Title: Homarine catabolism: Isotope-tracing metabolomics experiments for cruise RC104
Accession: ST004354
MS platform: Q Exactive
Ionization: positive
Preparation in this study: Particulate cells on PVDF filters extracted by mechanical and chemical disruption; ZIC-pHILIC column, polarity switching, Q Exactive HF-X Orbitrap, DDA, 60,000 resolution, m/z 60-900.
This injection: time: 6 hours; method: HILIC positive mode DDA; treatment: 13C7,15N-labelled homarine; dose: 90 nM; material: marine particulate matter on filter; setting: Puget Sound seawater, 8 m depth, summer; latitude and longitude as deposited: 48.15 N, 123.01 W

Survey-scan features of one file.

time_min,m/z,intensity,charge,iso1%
6.13,183.0844,2.1e4,-,-
6.13,384.4024,2.0e4,-,-
6.13,151.0963,1.7e4,-,-
6.13,199.1803,1.5e4,-,-
6.13,219.0795,1.5e4,-,-
6.13,132.0655,1.3e4,-,-
6.13,84.0481,1.3e4,-,-
6.13,399.3574,1.1e4,-,-
6.13,324.2165,1.1e4,-,-
6.13,332.1852,1.0e4,-,-
6.13,216.0947,1.0e4,-,-
6.13,132.0556,8.9e3,-,-
6.13,185.1647,8.8e3,-,-
6.13,259.1688,8.8e3,-,-
6.13,99.0823,7.8e3,-,-
6.13,115.0868,7.5e3,-,-
6.14,139.0519,6.0e4,-,-
6.14,125.0742,4.2e4,-,-
6.14,141.0586,4.2e4,-,-
6.14,119.0605,3.3e4,-,-
6.14,203.1313,2.5e4,-,-
6.14,147.0760,2.5e4,-,-
6.14,100.0856,2.3e4,-,-
6.14,160.0367,1.6e4,-,-
6.14,358.2331,1.6e4,-,-
6.14,86.0969,1.4e4,-,-
6.14,536.1649,1.3e4,-,-
6.14,196.0038,1.3e4,-,-
6.14,512.0852,9.4e3,-,-
6.14,124.0709,8.0e3,-,-
6.14,229.0969,8.0e3,-,-
6.14,158.0963,7.0e3,-,-
6.17,148.9933,4.9e4,-,-
6.17,301.9872,3.4e4,-,-
6.17,168.0572,2.5e4,-,-
6.17,427.1076,1.6e4,-,-
6.17,93.0577,1.4e4,-,-
6.17,165.0675,1.3e4,-,-
6.17,200.0486,1.3e4,-,-
6.17,108.0685,1.1e4,-,-
6.17,304.2842,9.9e3,-,-
6.17,176.0916,9.2e3,-,-
6.19,145.6196,3.2e4,-,-
6.19,146.5330,3.0e4,-,-
6.19,142.0683,2.8e4,-,-
6.19,139.0725,2.5e4,-,-
6.19,102.0585,2.4e4,-,-
6.19,137.6362,2.0e4,-,-
6.19,138.4753,1.8e4,-,-
6.19,315.3002,1.7e4,-,-
6.19,138.0845,1.4e4,-,-
6.19,355.3677,1.3e4,-,-
6.19,140.0106,1.2e4,-,-
6.19,148.0391,1.1e4,-,-
6.19,130.9665,9.9e3,-,-
6.19,228.2068,8.0e3,-,-
6.19,136.9708,6.9e3,-,-
6.21,203.1251,3.4e4,-,-
6.21,147.0796,2.0e4,-,-
6.21,96.0448,1.9e4,-,-
6.21,100.0748,1.4e4,-,-
6.21,708.5105,1.4e4,-,-
6.21,288.2893,1.1e4,-,-
6.21,153.0506,1.0e4,-,-
6.21,181.1698,9.3e3,-,-
6.21,344.2985,8.7e3,-,-
6.21,126.0913,8.2e3,-,-
6.21,124.0758,7.7e3,-,-
6.21,73.0402,7.5e3,-,-
6.21,261.1430,7.1e3,-,-
6.21,121.0887,7.0e3,-,-
6.24,273.2533,2.2e4,-,-
6.24,195.1226,1.9e4,-,-
6.24,436.3417,1.8e4,-,-
6.24,176.1433,1.3e4,-,-
6.24,165.1385,1.2e4,-,-
6.24,489.0091,1.2e4,-,-
6.24,306.1807,1.1e4,-,-
6.24,262.1435,1.0e4,-,-
6.24,155.1178,1.0e4,-,-
6.24,213.1385,9.2e3,-,-
6.24,240.1704,9.2e3,-,-
6.24,147.0825,8.8e3,-,-
6.24,202.2164,8.0e3,-,-
6.24,180.0653,7.0e3,-,-
6.24,680.4793,6.8e3,-,-
6.26,146.0433,1.3e4,-,-
6.26,244.1905,1.1e4,-,-
6.26,138.0253,9.3e3,-,-
6.26,378.8729,9.1e3,-,-
6.26,176.1069,7.8e3,-,-
6.26,316.1879,7.4e3,-,-
6.26,238.1798,7.0e3,-,-
6.26,228.1229,7.0e3,-,-
6.28,195.0876,2.5e4,-,-
6.28,151.0864,1.3e4,-,-
6.28,213.1465,9.3e3,-,-
6.28,400.8869,9.0e3,-,-
6.28,98.0604,7.8e3,-,-
6.28,141.0644,6.4e3,-,-
